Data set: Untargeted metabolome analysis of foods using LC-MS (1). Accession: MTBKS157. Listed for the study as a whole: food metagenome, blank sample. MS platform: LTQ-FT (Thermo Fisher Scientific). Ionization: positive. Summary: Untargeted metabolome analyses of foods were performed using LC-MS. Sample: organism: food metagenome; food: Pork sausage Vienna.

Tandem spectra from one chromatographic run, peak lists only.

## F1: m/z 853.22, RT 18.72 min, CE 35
m/z,intensità
349.0057,87
509.2586,10
510.2512,27
527.4472,44
528.3499,30
529.2496,18
629.7250,9
671.7673,32
672.5256,45
673.2852,16
689.3202,36
690.2866,100
691.3604,41
732.3987,10
792.3547,39
793.2394,33
834.4252,10
835.1965,9

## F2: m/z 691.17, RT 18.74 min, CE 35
m/z,intensità
347.1920,4
348.3505,11
349.0872,100
365.2538,6
366.2449,11
469.2908,2
509.6172,7
510.3848,35
511.3264,5
519.2106,2
527.2554,10
528.2633,38
529.2937,13
630.3587,11
631.3474,9
671.5212,4
672.7391,5
673.3541,3

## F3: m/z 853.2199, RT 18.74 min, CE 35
m/z,intensità
347.1093,5
348.3674,11
349.0624,88
365.1554,6
366.2328,6
509.3281,15
510.3787,14
511.2325,12
527.2065,24
528.3705,29
672.2634,9
673.1544,5
689.2864,18
690.3699,100
691.3642,8
792.3118,15
793.4369,4
834.7092,8

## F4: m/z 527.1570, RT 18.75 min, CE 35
m/z,intensità
185.0941,3
202.9914,2
305.1696,3
347.2335,48
348.2275,2
365.2031,100
366.1766,4
407.3002,4
467.2466,34
468.3093,5
509.2849,19

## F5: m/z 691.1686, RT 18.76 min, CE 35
m/z,intensità
348.4006,13
349.0508,100
365.1940,6
366.2525,4
509.3156,4
510.4809,21
527.2637,6
528.1954,17
529.3601,7
630.3588,10
631.2772,3
672.1849,3

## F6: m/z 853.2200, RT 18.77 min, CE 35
m/z,intensità
348.0925,6
348.9842,100
468.4619,3
509.4173,17
510.3541,9
527.4594,12
528.3994,3
529.2313,4
630.4180,3
671.3854,4
672.5303,14
673.4709,3
689.5333,19
690.3416,39
691.3294,16
792.6319,7
793.5015,9
834.4971,6

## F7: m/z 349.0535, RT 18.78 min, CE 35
m/z,intensità
110.0001,4
118.8418,4
119.9740,9
136.9780,94
137.9901,100
227.0474,3
232.9934,3
234.0640,36
304.0944,3
331.9308,2

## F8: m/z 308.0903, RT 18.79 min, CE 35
m/z,intensità
143.9913,2
162.0384,23
178.9407,100
233.0357,21
290.0797,8

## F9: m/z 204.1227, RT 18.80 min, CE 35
m/z,intensità
59.9740,4
84.8919,46
144.9516,100

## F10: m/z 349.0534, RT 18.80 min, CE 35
m/z,intensità
109.9234,6
118.8720,4
120.0116,4
136.9290,100
138.0352,100
232.9769,4
233.9826,38
331.1551,5
332.1146,3
338.2610,3

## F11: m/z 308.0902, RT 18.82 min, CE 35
m/z,intensità
143.9358,3
162.0155,23
178.9892,100
233.0497,20
290.0795,8
291.1231,2

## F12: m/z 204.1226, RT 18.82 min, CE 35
m/z,intensità
59.9431,4
84.8232,46
144.8864,100
